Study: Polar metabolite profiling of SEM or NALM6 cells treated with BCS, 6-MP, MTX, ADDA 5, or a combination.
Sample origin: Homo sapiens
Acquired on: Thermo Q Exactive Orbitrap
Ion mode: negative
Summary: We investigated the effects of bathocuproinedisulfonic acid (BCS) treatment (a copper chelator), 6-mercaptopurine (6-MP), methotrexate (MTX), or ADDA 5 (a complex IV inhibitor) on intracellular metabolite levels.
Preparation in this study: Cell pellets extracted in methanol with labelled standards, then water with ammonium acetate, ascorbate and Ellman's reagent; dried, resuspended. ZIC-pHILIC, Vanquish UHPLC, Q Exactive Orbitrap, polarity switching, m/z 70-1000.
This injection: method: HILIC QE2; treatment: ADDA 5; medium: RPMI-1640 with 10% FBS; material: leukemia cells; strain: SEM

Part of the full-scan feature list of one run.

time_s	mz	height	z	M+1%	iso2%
658	96.960	1.9e5	-	-	-
658	146.011	1.9e5	-	-	-
660	389.017	3.3e5	1	15	-
660	289.033	2.9e5	-	-	-
660	118.016	2.9e5	-	-	-
660	237.026	2.3e5	-	-	-
660	426.982	2.1e5	-	-	-
663	365.084	2.1e6	1	16	5
663	86.025	2.7e5	-	-	-
663	440.998	2.0e5	-	-	-
664	135.072	1.0e6	-	-	-
664	332.062	9.4e5	1	15	7
664	96.960	3.5e5	-	-	-
664	438.022	2.1e5	-	-	-
664	311.062	2.1e5	-	-	-
664	273.025	2.1e5	-	-	-
664	306.083	1.9e5	-	-	-
666	89.024	1.6e6	-	-	-
666	457.996	5.1e5	-	-	-
666	423.047	4.1e5	1	44	-
666	278.056	2.6e5	-	-	-
666	367.988	2.2e5	-	-	-
666	281.464	2.2e5	-	-	-
666	197.010	2.0e5	-	-	-
666	573.107	1.9e5	1	43	-
667	423.053	5.6e5	1	33	-
667	735.982	3.4e6	1	31	17
667	426.021	2.7e6	1	11	-
667	117.021	1.5e6	-	-	-
667	264.473	8.0e5	-	-	-
667	78.959	6.3e5	-	-	-
667	208.047	4.1e5	-	-	-
667	545.968	4.0e5	-	-	-
667	587.979	3.9e5	-	-	-
667	516.974	3.1e5	2	47	-
667	331.494	3.0e5	-	-	-
667	307.067	2.5e5	-	-	-
668	392.904	1.1e6	1	22	19
669	456.993	2.8e6	-	-	-
669	415.037	1.9e6	1	13	-
669	438.982	1.6e6	1	16	6
669	88.988	1.3e6	-	-	-
669	307.048	1.2e6	-	-	-
669	647.006	1.1e6	1	32	9
669	534.970	6.8e5	-	-	-
669	367.486	6.7e5	1	16	-
669	304.982	4.7e5	-	-	-
669	303.036	3.0e5	-	-	-
670	263.976	1.2e6	-	-	-
670	351.038	1.5e6	1	12	5
670	134.049	1.4e6	-	-	-
670	135.073	1.2e6	-	-	-
670	279.053	1.1e6	1	10	-
670	282.020	4.5e5	-	-	-
670	364.072	2.2e5	-	-	-
670	346.056	2.0e5	-	-	-
671	437.019	1.3e6	-	-	-
672	379.033	1.1e6	-	-	-
672	157.013	5.9e5	-	-	-
672	378.037	3.0e5	-	-	-
672	306.052	2.6e5	-	-	-
672	423.253	2.2e5	-	-	-
672	158.926	2.2e5	-	-	-
672	73.029	1.9e5	-	-	-
673	137.035	2.7e6	-	-	-
673	135.041	2.9e5	-	-	-
673	135.014	2.6e5	-	-	-
673	81.046	1.9e5	-	-	-
674	402.995	5.7e5	-	-	-
674	458.040	1.9e5	1	17	-
675	363.068	1.5e6	-	-	-
675	350.042	3.7e5	-	-	-
675	104.036	3.1e5	-	-	-
675	266.052	2.9e5	-	-	-
675	135.047	2.4e5	-	-	-
675	281.051	2.0e5	-	-	-
676	319.044	2.0e5	-	-	-
676	334.041	2.6e5	-	-	-
676	176.021	2.0e5	-	-	-
676	112.989	2.0e5	-	-	-
677	380.064	2.1e5	1	25	-
678	171.140	1.9e5	-	-	-
679	309.047	3.1e5	-	-	-
679	132.032	2.1e6	-	-	-
679	335.073	9.3e5	1	16	-
680	368.008	8.6e5	-	-	-
680	291.083	7.9e5	1	13	-
680	99.009	6.2e5	-	-	-
680	96.960	5.4e5	-	-	-
680	363.038	4.1e5	1	15	-
680	317.015	3.0e5	1	12	-
680	261.073	2.7e5	-	-	-
682	357.970	5.2e5	1	18	11
683	94.981	2.6e6	-	-	-
683	175.037	1.6e6	1	5	-
683	135.026	8.1e5	-	-	-
683	135.027	7.1e5	-	-	-
683	241.012	5.5e5	-	-	-
685	201.053	1.7e6	1	7	-
685	134.990	4.0e5	-	-	-
685	459.001	3.0e5	-	-	-
686	87.009	1.1e6	-	-	-
686	261.948	8.4e5	1	9	11
686	372.003	2.3e5	1	17	-
686	417.059	1.9e5	1	26	-
688	228.997	7.5e5	-	-	-
688	127.005	6.0e5	-	-	-
688	96.960	5.8e5	-	-	-
688	99.009	5.4e5	-	-	-
689	341.073	9.4e5	1	13	-
689	146.019	2.3e5	-	-	-
691	285.073	8.0e5	-	-	-
692	303.084	1.1e6	1	13	-
692	421.043	1.0e6	-	-	-
692	135.026	6.1e5	-	-	-
692	237.026	3.8e5	-	-	-
692	78.959	2.1e5	-	-	-
694	422.038	3.1e6	1	10	-
694	128.000	2.7e6	1	5	-
694	404.028	1.7e6	1	15	-
694	206.031	9.4e5	-	-	-
694	188.021	7.6e5	-	-	-
694	135.073	3.1e5	-	-	-
694	402.011	2.1e5	-	-	-
694	154.976	2.1e5	-	-	-
695	451.073	3.0e5	1	20	-
695	72.993	3.9e5	-	-	-
695	184.987	2.6e5	-	-	-
695	144.032	2.2e5	-	-	-
695	214.017	2.2e5	-	-	-
695	360.058	2.0e5	-	-	-
695	368.977	1.9e5	1	17	-
697	334.010	1.2e6	-	-	-
697	334.022	3.7e5	1	20	-
697	263.022	5.2e5	1	11	-
697	403.032	4.7e5	-	-	-
697	246.990	2.6e5	-	-	-
697	277.056	2.6e5	-	-	-
697	316.012	2.2e5	-	-	-
697	293.050	2.1e5	-	-	-
698	149.010	7.5e5	-	-	-
698	488.050	3.3e5	1	28	-
698	88.004	2.9e5	-	-	-
698	235.046	2.9e5	-	-	-
698	158.011	2.3e5	-	-	-
698	365.018	2.1e5	-	-	-
698	350.054	2.0e5	-	-	-
700	359.073	5.0e5	1	16	8
700	254.979	2.6e5	-	-	-
700	134.990	2.5e5	-	-	-
700	517.997	2.1e5	1	35	-
701	96.960	9.6e5	-	-	-
701	335.073	8.4e5	1	11	-
701	135.026	4.0e5	-	-	-
703	335.043	2.1e5	-	-	-
703	179.021	2.0e5	-	-	-
703	265.056	1.9e5	-	-	-
704	440.998	4.0e5	1	19	-
706	424.042	1.9e6	-	-	-
706	337.022	4.5e5	1	12	-
706	439.035	3.8e5	1	16	-
706	338.074	3.1e5	-	-	-
706	285.025	3.0e5	-	-	-
706	353.053	2.3e5	-	-	-
706	134.049	2.0e5	-	-	-
706	405.047	2.0e5	-	-	-
706	343.031	1.9e5	-	-	-
707	94.981	2.8e6	-	-	-
707	100.988	1.9e6	-	-	-
707	406.044	7.3e5	-	-	-
707	313.004	6.6e5	-	-	-
707	423.058	3.6e5	-	-	-
707	165.033	3.5e5	-	-	-
707	365.036	3.5e5	1	16	14
707	367.051	2.7e5	1	16	-
707	381.049	2.4e5	1	14	-
709	424.055	1.2e6	1	9	-
709	267.036	1.1e6	-	-	-
709	409.099	9.8e5	1	16	-
709	409.043	4.8e5	1	16	-
709	348.058	3.6e5	-	-	-
709	417.052	2.8e5	-	-	-
709	354.068	2.0e5	-	-	-
710	441.050	7.8e5	1	18	7
710	381.079	5.2e5	-	-	-
710	460.052	2.5e5	-	-	-
710	383.064	2.2e5	1	27	-
710	147.031	3.3e6	1	5	-
710	426.057	3.1e6	-	-	-
710	362.084	3.0e6	1	15	5
710	87.009	1.9e6	-	-	-
710	96.960	1.3e6	-	-	-
710	578.960	7.8e5	1	28	12
710	99.009	4.9e5	-	-	-
710	572.123	4.2e5	1	20	-
710	290.099	3.2e5	1	14	-
710	193.036	1.9e5	-	-	-
712	345.058	4.1e5	-	-	-
712	279.036	3.3e5	-	-	-
712	318.094	2.5e5	-	-	-
713	443.013	8.1e5	-	-	-
713	304.000	5.2e5	-	-	-
713	233.011	4.8e5	-	-	-
713	338.966	2.1e5	-	-	-
714	304.996	1.7e6	1	8	12
715	306.015	2.4e6	-	-	-
715	201.053	1.3e6	-	-	-
715	221.939	4.1e5	-	-	-
715	117.021	3.9e5	-	-	-
715	235.027	3.4e5	-	-	-
715	320.994	2.2e5	1	33	22
715	161.027	2.2e5	-	-	-
715	410.991	2.0e5	-	-	-
716	263.022	9.1e5	1	10	-
716	245.011	5.0e5	-	-	-
716	617.154	3.7e5	1	22	13
716	611.147	1.9e5	1	25	-
716	322.972	1.6e6	-	-	-
716	128.969	1.0e6	1	14	-
716	336.057	8.5e5	1	15	4
716	242.031	7.3e5	-	-	-
716	418.960	5.7e5	1	19	-
716	90.992	4.6e5	-	-	-
716	200.954	4.5e5	-	-	-
716	340.982	4.2e5	1	13	-
716	296.026	3.8e5	-	-	-
716	278.015	3.5e5	-	-	-
716	262.025	2.7e5	-	-	-
716	277.018	2.1e5	-	-	-
717	305.063	7.5e5	-	-	-
717	290.948	6.4e5	1	13	-
718	132.996	4.6e5	-	-	-
718	110.971	4.3e5	-	-	-
718	88.991	3.9e5	-	-	-
718	588.076	3.0e5	1	16	-
718	202.942	2.9e5	-	-	-
718	321.008	2.0e5	1	7	-
719	96.960	1.9e6	-	-	-
719	89.991	1.2e6	-	-	-
719	292.068	6.4e5	-	-	-
719	299.916	3.8e5	1	26	-
719	154.949	3.7e5	-	-	-
719	219.063	3.3e5	-	-	-
719	149.956	3.0e5	-	-	-
719	88.966	2.6e5	-	-	-
719	324.057	2.3e5	-	-	-
719	263.052	2.2e5	-	-	-
719	130.967	1.9e5	-	-	-
720	364.053	1.9e6	1	15	4
720	300.914	2.2e5	-	-	-
721	226.933	3.5e5	-	-	-
721	222.937	3.5e5	-	-	-
721	204.980	2.3e5	-	-	-
721	200.966	2.1e5	-	-	-
721	215.057	2.0e5	-	-	-
722	103.004	3.0e5	-	-	-
722	210.973	2.2e5	-	-	-
724	96.960	2.1e6	-	-	-
724	273.006	3.2e5	-	-	-
729	594.927	2.7e5	1	25	18
730	72.993	2.2e5	-	-	-
731	235.010	7.7e5	-	-	-
731	320.063	5.1e5	1	15	-
731	611.114	5.0e5	1	24	7
731	231.015	3.0e5	-	-	-
733	251.962	8.0e5	2	23	-
733	186.005	6.0e5	-	-	-
733	442.017	4.0e5	-	-	-
733	460.052	3.2e5	-	-	-
734	504.930	1.8e6	1	23	14
734	362.084	1.0e6	1	14	-
734	402.995	4.6e5	1	13	-
734	392.904	3.2e5	1	16	15
734	194.928	5.5e5	-	-	-
734	142.016	3.4e5	-	-	-
736	216.910	3.6e5	-	-	-
736	174.042	2.3e5	-	-	-
737	365.037	3.0e5	1	21	-
739	94.981	2.5e6	-	-	-
739	216.016	1.7e6	1	6	-
739	124.018	1.7e6	1	7	-
739	133.016	1.1e6	1	4	-
739	318.047	2.2e5	-	-	-
739	440.049	2.2e5	-	-	-
739	100.988	1.9e5	-	-	-
740	123.010	1.2e6	1	6	-
740	125.026	7.7e5	-	-	-
740	290.968	2.8e5	-	-	-
740	118.943	2.7e5	-	-	-
742	305.063	3.8e5	-	-	-
743	244.046	4.3e5	1	12	7
746	111.010	1.2e6	-	-	-
747	310.989	2.0e5	-	-	-
748	207.015	3.4e6	1	6	-
748	163.026	2.1e6	1	5	-
748	338.989	4.1e5	-	-	-
749	289.068	2.5e5	1	12	-
749	361.053	2.2e5	-	-	-
751	360.069	2.9e5	1	10	-
752	604.071	2.1e5	-	-	-
753	251.470	5.2e5	2	23	-
754	219.015	2.1e5	-	-	-
755	481.977	1.3e6	1	11	-
755	503.946	4.5e5	-	-	-
755	477.100	3.7e5	-	-	-
755	108.005	5.7e5	-	-	-
755	449.058	3.0e5	1	20	-
755	201.041	2.3e5	-	-	-
757	110.992	7.7e5	-	-	-
757	421.063	4.2e5	1	17	8
757	453.089	2.1e5	-	-	-
758	94.981	2.8e6	-	-	-
758	151.995	9.3e5	-	-	-
758	247.010	5.0e5	1	12	-
758	363.038	3.1e5	-	-	-
758	344.977	2.7e5	-	-	-
758	153.990	2.3e5	-	-	-
760	382.063	1.2e6	1	15	5
760	381.049	1.2e6	1	13	-
760	197.976	9.1e5	-	-	-
760	337.042	4.8e5	1	14	-
760	274.057	3.6e5	-	-	-
760	380.052	2.8e5	-	-	-
761	335.062	1.2e6	-	-	-
761	87.009	7.4e5	-	-	-
761	197.973	3.5e5	-	-	-
761	197.916	3.3e5	-	-	-
761	360.058	3.2e5	1	17	-
761	184.026	2.1e5	-	-	-
763	153.991	6.1e5	-	-	-
763	304.079	5.8e5	1	12	-
763	154.998	5.7e5	-	-	-
763	197.970	3.0e5	-	-	-
763	140.037	2.9e5	-	-	-
763	286.068	2.7e5	1	16	-
764	110.992	1.9e6	-	-	-
764	135.988	8.2e5	-	-	-
764	125.996	6.1e5	-	-	-
764	390.068	4.9e5	-	-	-
764	166.016	2.7e5	-	-	-
764	123.996	2.2e5	-	-	-
764	96.004	2.1e5	-	-	-
764	330.047	2.1e5	-	-	-
764	167.990	2.0e5	-	-	-
764	336.066	1.9e5	-	-	-
766	108.005	2.1e6	-	-	-
766	151.995	1.9e6	-	-	-
766	198.987	1.1e6	-	-	-
766	147.031	9.4e5	-	-	-
766	136.995	6.6e5	-	-	-
766	219.969	5.6e5	-	-	-
766	458.903	2.9e5	-	-	-
766	291.036	2.3e5	-	-	-
766	154.995	2.3e5	-	-	-
766	317.936	1.8e5	-	-	-
767	122.992	2.9e6	-	-	-
767	197.978	1.7e6	-	-	-
767	124.995	7.2e5	-	-	-
767	138.987	7.2e5	-	-	-
767	107.992	6.9e5	-	-	-
767	197.912	6.7e5	-	-	-
767	168.985	6.2e5	-	-	-
767	418.963	2.7e5	1	23	19
767	139.995	2.7e5	-	-	-
767	153.947	2.5e5	-	-	-
767	124.988	2.0e5	-	-	-
769	319.031	7.6e5	-	-	-
769	197.980	1.5e6	-	-	-
769	169.993	1.0e6	-	-	-
769	156.997	2.7e5	-	-	-
769	125.008	2.6e5	-	-	-
769	518.090	1.9e5	-	-	-
770	267.072	3.1e5	-	-	-
770	461.058	1.2e6	1	21	6
770	125.004	7.7e5	-	-	-
770	153.992	5.8e5	-	-	-
770	339.057	5.2e5	-	-	-
770	287.041	3.9e5	-	-	-
772	259.046	2.6e5	-	-	-
772	226.019	3.1e5	-	-	-
772	372.058	1.9e5	1	21	-
773	172.026	5.8e5	-	-	-
773	198.000	2.5e5	-	-	-
773	251.041	2.1e5	-	-	-
775	349.042	2.8e5	1	24	32
776	364.991	5.9e5	1	20	-
776	391.033	3.9e5	-	-	-
776	425.039	3.5e5	-	-	-
776	260.993	2.8e5	-	-	-
776	492.932	2.8e5	-	-	-
776	276.987	2.5e5	-	-	-
776	229.987	2.4e5	-	-	-
778	516.965	2.0e5	1	23	-
779	94.981	2.5e6	-	-	-
779	117.021	2.7e5	-	-	-
785	427.054	2.8e5	-	-	-
786	138.966	4.0e5	-	-	-
786	117.021	2.8e5	-	-	-
787	256.955	7.2e5	1	8	3
787	87.009	6.5e5	-	-	-
